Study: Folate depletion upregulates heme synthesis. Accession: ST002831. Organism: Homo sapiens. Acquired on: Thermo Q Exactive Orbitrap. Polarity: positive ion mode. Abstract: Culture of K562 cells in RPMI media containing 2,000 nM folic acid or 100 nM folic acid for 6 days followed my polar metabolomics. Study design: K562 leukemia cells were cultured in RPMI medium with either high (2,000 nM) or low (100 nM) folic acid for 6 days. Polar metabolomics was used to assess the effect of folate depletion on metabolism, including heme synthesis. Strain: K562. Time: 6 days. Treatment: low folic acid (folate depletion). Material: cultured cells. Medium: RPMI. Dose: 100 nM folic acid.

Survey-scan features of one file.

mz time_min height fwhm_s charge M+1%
351.032 6.62 1.6e7 11 1 15
448.109 6.62 5.7e6 9 1 17
171.040 6.62 4.4e6 9 1 7
333.093 6.62 3.8e6 11 1 14
367.006 6.62 3.3e6 11 1 15
127.050 6.62 3.1e6 9 - -
120.066 6.62 3.0e6 35 - -
336.093 6.62 2.7e6 11 1 13
432.114 6.62 2.0e6 9 - -
164.056 6.65 1.6e6 11 - -
205.119 6.69 2.7e6 13 1 7
204.051 6.69 1.9e6 13 1 9
198.040 6.69 1.7e6 17 - -
374.072 6.69 1.6e6 13 1 15
189.040 6.72 2.5e7 13 1 8
129.018 6.72 1.4e7 13 1 5
211.022 6.72 3.6e6 11 1 7
157.061 6.87 4.4e6 13 1 7
292.049 6.87 3.0e6 15 1 13
289.056 6.90 5.1e6 13 1 12
334.113 6.90 2.7e6 13 1 14
208.082 6.90 2.0e6 22 1 7
406.135 6.94 1.6e6 11 1 18
118.086 6.98 2.6e7 15 1 5
72.081 6.98 5.8e6 15 1 6
195.038 6.98 1.8e6 17 1 6
124.100 7.01 2.5e6 13 - -
127.050 7.05 1.7e6 15 1 6
129.066 7.09 3.9e6 15 1 6
214.083 7.09 2.0e6 20 1 9
256.045 7.12 2.0e6 13 1 13
186.040 7.12 1.6e6 15 1 7
217.082 7.12 1.6e6 20 1 10
177.051 7.19 5.4e6 13 1 5
145.025 7.19 3.8e6 15 1 6
116.071 7.23 4.2e8 9 1 0
70.065 7.23 1.1e7 9 1 7
261.108 7.23 9.2e6 19 1 11
117.074 7.27 2.5e7 11 1 2
118.086 7.27 4.3e6 101 - -
116.075 7.27 3.2e6 13 1 13
122.085 7.30 7.8e6 15 - -
241.155 7.30 3.3e6 15 1 14
173.056 7.30 3.1e6 17 1 7
146.165 7.30 2.6e6 30 1 9
117.068 7.30 1.6e6 15 1 7
70.065 7.34 1.1e7 9 - -
269.075 7.34 1.9e6 11 1 10
113.035 7.34 1.7e6 15 - -
117.074 7.38 2.2e7 9 - -
247.093 7.41 1.5e7 15 1 10
165.055 7.41 6.0e6 6 - -
206.103 7.45 2.9e6 15 1 8
119.049 7.48 2.6e6 11 1 8
147.044 7.48 2.5e6 15 1 10
478.113 7.48 2.0e6 15 1 21
182.081 7.52 3.4e7 15 1 10
165.055 7.52 1.1e7 11 1 11
136.076 7.52 8.7e6 15 1 10
123.044 7.52 4.3e6 15 1 7
192.109 7.52 3.9e6 17 - -
143.082 7.52 2.8e6 15 1 6
175.072 7.59 8.3e6 15 1 6
171.077 7.59 1.7e6 17 1 8
242.030 7.59 1.6e6 15 1 10
189.087 7.63 4.8e6 15 1 8
257.027 7.70 3.8e6 13 1 9
318.082 7.74 4.5e6 13 1 12
162.113 7.77 5.7e6 15 1 7
266.069 7.77 2.4e6 15 1 10
146.118 7.81 2.3e6 13 1 8
89.035 7.88 7.8e7 13 1 2
177.062 7.88 6.1e6 11 1 4
261.108 7.95 2.9e7 15 1 11
200.103 7.95 2.7e6 24 1 10
166.054 7.99 7.6e6 7 - -
175.072 7.99 4.2e6 13 1 6
172.067 8.03 9.5e6 9 - -
155.045 8.03 1.7e6 22 1 7
199.024 8.06 1.6e6 15 1 9
225.048 8.10 3.0e6 11 1 8
166.054 8.13 2.2e7 11 1 5
172.067 8.13 1.6e7 9 - -
149.027 8.13 3.3e6 15 1 6
154.044 8.13 2.2e6 13 - -
203.067 8.17 1.9e7 13 1 8
185.056 8.17 8.8e6 13 1 9
167.045 8.17 3.0e6 13 - -
374.070 8.17 2.5e6 15 1 14
214.071 8.17 2.4e6 13 1 10
137.035 8.17 2.4e6 13 1 7
178.071 8.21 2.2e7 11 1 7
247.057 8.21 5.8e6 11 1 6
160.061 8.21 2.1e6 13 - -
171.113 8.21 1.8e6 260 1 10
159.027 8.24 7.0e6 13 1 4
300.071 8.24 2.1e6 15 1 13
311.029 8.24 1.9e6 15 1 11
175.119 8.24 1.7e6 17 1 7
104.071 8.24 1.6e6 45 1 6
254.069 8.28 6.5e6 13 1 9
314.054 8.28 2.9e6 13 1 7
303.049 8.31 3.1e6 19 1 8
258.110 8.35 6.7e6 13 1 8
331.077 8.38 2.2e7 13 1 13
243.011 8.38 1.6e6 11 - -
147.040 8.45 1.2e7 11 1 4
212.056 8.45 9.9e6 13 1 9
298.094 8.45 6.9e6 24 1 9
238.056 8.45 4.2e6 11 1 7
297.098 8.45 1.6e6 24 - -
334.077 8.49 6.0e6 11 1 12
258.045 8.49 2.8e6 11 - -
245.066 8.49 2.7e6 11 - -
369.114 8.49 2.4e6 11 1 15
204.051 8.49 2.1e6 9 - -
172.024 8.49 1.9e6 15 - -
713.067 8.49 1.5e6 13 - -
198.098 8.53 1.3e7 11 1 6
219.098 8.53 8.1e6 17 1 8
274.092 8.53 4.0e6 11 1 11
159.040 8.53 3.3e6 11 1 6
145.050 8.53 1.8e6 11 - -
338.050 8.53 1.6e6 13 - -
239.139 8.53 1.5e6 41 1 14
212.095 8.56 2.3e7 19 1 8
203.053 8.56 2.0e7 11 1 6
275.088 8.56 6.1e6 11 1 12
180.087 8.56 4.5e6 11 - -
114.055 8.56 3.5e6 13 - -
342.120 8.56 2.2e6 9 1 12
216.050 8.56 2.1e6 11 - -
263.074 8.60 2.2e6 15 1 6
349.118 8.60 1.9e6 19 1 12
380.112 8.67 2.6e6 15 1 16
120.066 8.71 2.6e7 11 1 5
441.163 8.71 2.2e7 15 1 21
110.071 8.71 6.4e6 9 1 7
102.055 8.71 4.6e6 13 1 5
146.165 8.71 3.7e6 21 1 9
74.060 8.71 3.0e6 13 - -
156.077 8.74 5.9e7 13 1 7
86.060 8.74 1.8e6 6 - -
280.092 8.78 9.9e6 15 1 8
258.099 8.78 4.3e6 11 - -
258.123 8.78 2.9e6 17 - -
251.124 8.78 1.9e6 13 - -
258.092 8.78 1.9e6 13 - -
258.110 8.81 6.1e8 13 1 9
104.107 8.81 5.8e6 13 1 6
336.088 8.81 3.0e6 15 1 9
184.074 8.81 2.0e6 24 - -
362.084 8.81 2.0e6 15 1 12
515.214 8.81 1.8e6 9 - -
284.106 8.81 1.8e6 13 - -
259.108 8.81 1.8e6 15 - -
125.000 8.81 1.8e6 11 - -
132.066 8.85 1.0e8 15 1 5
132.077 8.85 6.5e7 13 1 4
86.060 8.85 4.4e6 13 1 5
258.124 8.85 3.2e6 9 - -
90.055 8.85 1.8e6 15 - -
130.069 8.88 9.3e6 15 1 2
83.060 8.88 3.7e6 9 1 6
159.077 8.88 1.9e6 13 - -
187.035 8.92 4.6e6 15 1 9
129.066 8.96 1.7e8 13 - -
230.096 8.96 3.7e6 15 - -
156.077 8.99 2.5e7 11 - -
203.053 9.03 7.6e6 9 1 7
320.091 9.03 6.9e6 13 1 12
348.071 9.03 3.2e6 13 1 11
342.073 9.03 2.9e6 9 1 16
170.058 9.03 2.0e6 11 - -
146.165 9.06 4.6e6 17 1 8
84.045 9.10 7.0e6 6 - -
146.093 9.14 2.2e7 13 1 4
664.117 9.14 2.1e7 13 1 24
332.562 9.14 1.9e7 13 2 23
123.055 9.14 6.4e6 15 1 6
542.069 9.14 3.0e6 13 1 20
101.071 9.17 8.0e6 15 1 5
169.059 9.17 5.6e6 17 1 6
130.054 9.17 2.4e6 15 - -
130.057 9.17 1.5e6 13 - -
130.050 9.21 4.3e8 17 1 5
147.077 9.21 4.2e8 11 1 6
84.045 9.21 2.4e7 13 1 5
148.074 9.21 3.2e6 17 - -
102.055 9.21 1.7e6 15 - -
130.055 9.24 2.9e6 15 - -
130.046 9.24 2.8e6 15 - -
147.070 9.24 2.8e6 13 - -
147.072 9.24 2.5e6 15 - -
249.108 9.24 1.9e6 22 - -
171.077 9.28 1.7e6 17 - -
126.022 9.32 3.0e6 13 - -
90.055 9.35 2.9e6 6 - -
155.043 9.39 1.5e6 9 - -
90.055 9.42 6.9e6 6 1 3
87.044 9.42 2.1e6 6 - -
104.071 9.49 1.8e7 13 1 4
87.044 9.49 5.1e6 9 1 4
86.060 9.49 4.3e6 11 1 4
308.091 9.51 3.2e8 13 1 11
179.049 9.53 6.4e6 13 1 5
478.113 9.53 3.1e6 15 1 21
615.175 9.53 2.8e6 13 1 27
233.059 9.53 2.2e6 13 1 7
330.073 9.56 1.3e7 21 1 11
118.086 9.56 3.3e6 505 - -
120.066 9.60 1.9e6 11 - -
74.097 9.60 1.5e6 21 - -
399.145 9.64 1.8e7 15 1 17
76.039 9.67 2.1e6 13 - -
148.054 9.67 1.9e6 9 - -
148.061 9.71 2.8e8 13 1 6
84.045 9.71 2.0e7 13 1 5
102.055 9.71 1.5e7 13 1 5
106.050 9.71 6.1e6 13 1 3
131.053 9.71 5.1e6 15 - -
216.063 9.71 2.6e6 13 - -
184.063 9.71 1.9e6 17 - -
513.140 9.71 1.8e6 15 1 31
184.074 9.74 7.9e8 15 1 5
367.139 9.74 2.3e7 11 1 11
176.056 9.74 8.2e6 13 1 7
158.045 9.74 3.5e6 13 1 6
125.000 9.74 3.3e6 15 - -
185.071 9.74 2.4e6 19 - -
206.055 9.78 6.0e6 15 - -
262.051 9.81 1.5e7 28 - -
134.045 9.92 2.7e7 11 1 5
88.039 9.92 5.6e6 11 1 3
116.034 9.92 4.2e6 11 - -
74.024 9.92 1.5e6 13 - -
428.037 9.99 3.8e6 15 1 12
120.066 10.03 2.6e6 9 1 6
339.070 10.06 2.5e7 13 1 9
489.115 10.06 3.7e6 13 1 16
104.107 10.10 3.8e7 9 - -
212.043 10.10 3.3e6 11 - -
608.090 10.14 6.2e6 15 1 18
204.087 10.14 3.3e6 15 1 8
245.113 10.14 1.7e6 13 1 9
258.110 10.17 2.6e6 9 - -
166.071 10.21 7.7e7 22 1 6
104.107 10.21 4.9e7 17 1 0
105.110 10.21 3.0e6 22 1 5
231.098 10.32 2.5e6 13 1 9
146.165 10.43 5.0e6 20 1 8
241.031 10.43 3.3e6 15 1 6
230.066 10.43 2.1e6 24 1 9
265.112 10.50 8.3e6 37 1 12
122.071 10.50 2.4e6 37 1 8
142.027 10.50 2.3e6 15 - -
166.071 10.79 1.4e7 33 - -
246.061 10.79 6.4e6 15 1 10
223.075 10.79 3.1e6 13 1 8
203.053 10.83 4.6e7 11 1 7
383.116 10.83 5.5e6 11 1 12
244.079 10.83 3.6e6 11 1 10
308.091 10.86 1.7e7 29 1 13
508.004 10.97 2.7e7 13 1 11
287.064 10.97 1.3e7 15 1 8
529.972 10.97 4.3e6 15 1 23
405.010 11.04 3.9e6 15 1 11
314.108 11.04 1.6e6 17 1 11
710.078 11.11 4.4e6 33 - -
709.935 11.11 4.0e6 35 - -
709.792 11.11 3.0e6 33 1 9
351.067 11.11 2.5e6 24 1 12
621.194 11.11 2.1e6 33 2 65
231.011 11.11 2.0e6 17 1 7
621.570 11.11 1.8e6 37 - -
291.130 11.15 2.9e6 13 1 10
710.221 11.15 2.9e6 33 - -
621.319 11.19 2.9e6 33 - -
621.444 11.19 2.8e6 33 - -
710.365 11.19 1.9e6 30 - -
305.098 11.26 1.1e7 15 1 12
148.061 11.26 6.2e6 15 1 6
327.080 11.26 5.0e6 15 1 13
350.156 11.26 2.7e6 15 1 14
427.095 11.30 2.4e6 15 1 15
375.115 11.33 5.8e7 15 1 15
243.072 11.33 1.6e6 15 1 8
277.103 11.37 1.8e6 13 1 10
242.642 11.48 5.1e6 17 2 24
169.097 11.73 3.1e6 28 1 8
307.083 11.81 1.7e7 13 2 25
613.159 11.81 1.7e7 13 1 25
635.142 11.81 1.8e6 13 1 27
499.003 11.95 2.2e6 17 1 11
502.003 11.99 3.5e6 15 1 11
506.944 11.99 2.0e6 17 1 23
484.976 12.02 9.3e6 15 1 10
276.196 12.06 2.9e6 537 - -
310.009 12.06 1.8e6 13 1 6
322.993 12.10 5.3e6 17 1 7
341.003 12.10 2.0e6 17 1 7
390.103 12.13 1.8e6 13 1 15
215.016 12.21 2.1e6 13 1 7
483.992 12.32 2.4e6 15 1 10
116.071 12.83 1.8e6 20 1 6
133.097 12.83 1.7e6 20 1 6
130.050 12.94 3.2e6 9 - -
147.077 12.94 2.9e6 9 - -
74.097 12.94 1.7e6 11 1 5
137.071 13.55 5.7e7 35 1 8
322.077 13.55 8.0e6 13 1 13
344.059 13.55 6.3e6 11 1 11
246.181 13.88 3.1e6 22 1 11
147.113 13.99 7.7e6 20 1 7
130.087 13.99 5.0e6 20 1 6
175.119 14.57 1.7e8 26 1 7
176.116 14.57 2.4e6 26 1 6
158.093 14.57 2.0e6 26 1 8
185.127 14.61 3.5e6 28 - -
146.165 14.97 4.8e6 352 - -
158.166 17.27 2.2e6 22 - -
118.086 17.60 2.3e6 72 - -
158.166 17.96 4.6e6 77 - -
128.948 18.94 1.6e6 15 - -
252.928 18.98 2.2e6 21 - -
128.954 19.02 2.4e8 26 1 1
234.918 19.02 7.2e7 21 1 3
274.910 19.02 6.0e7 21 1 2
340.882 19.02 3.6e7 21 1 4
380.875 19.02 2.2e7 21 1 4
168.946 19.02 2.0e7 26 1 2
446.846 19.02 1.7e7 21 1 5
424.865 19.02 6.2e6 21 1 6
318.900 19.02 5.2e6 21 - -
402.883 19.02 5.1e6 21 1 6
208.939 19.02 3.8e6 24 - -
530.830 19.02 3.6e6 19 1 5
592.803 19.02 3.5e6 19 1 7
508.847 19.02 3.4e6 19 1 6
636.793 19.02 3.0e6 19 1 7
614.811 19.02 2.7e6 19 1 8
314.903 19.02 2.6e6 21 - -
486.865 19.02 2.1e6 19 1 6
570.847 19.02 2.0e6 19 - -
676.811 19.02 1.8e6 19 1 12
698.793 19.02 1.6e6 21 1 12
552.811 19.05 9.0e6 21 1 6
592.829 19.05 2.6e6 19 - -
486.839 19.09 9.3e6 21 1 5
658.775 19.09 3.1e6 19 1 8
296.918 19.09 2.1e6 26 - -
128.959 19.09 2.0e6 26 - -
128.958 19.09 1.6e6 26 - -
130.958 19.09 1.6e6 13 - -
435.855 19.09 1.6e6 19 - -
144.928 19.56 3.6e6 13 1 1
160.902 19.70 8.5e6 24 1 1
178.874 19.70 4.0e6 9 - -
298.814 19.74 1.5e6 22 1 3
250.051 19.78 1.6e6 44 - -
176.876 19.81 2.5e7 18 1 1
94.930 19.81 6.4e6 22 - -
314.788 19.81 2.3e6 18 1 2
118.086 20.61 2.1e6 100 - -
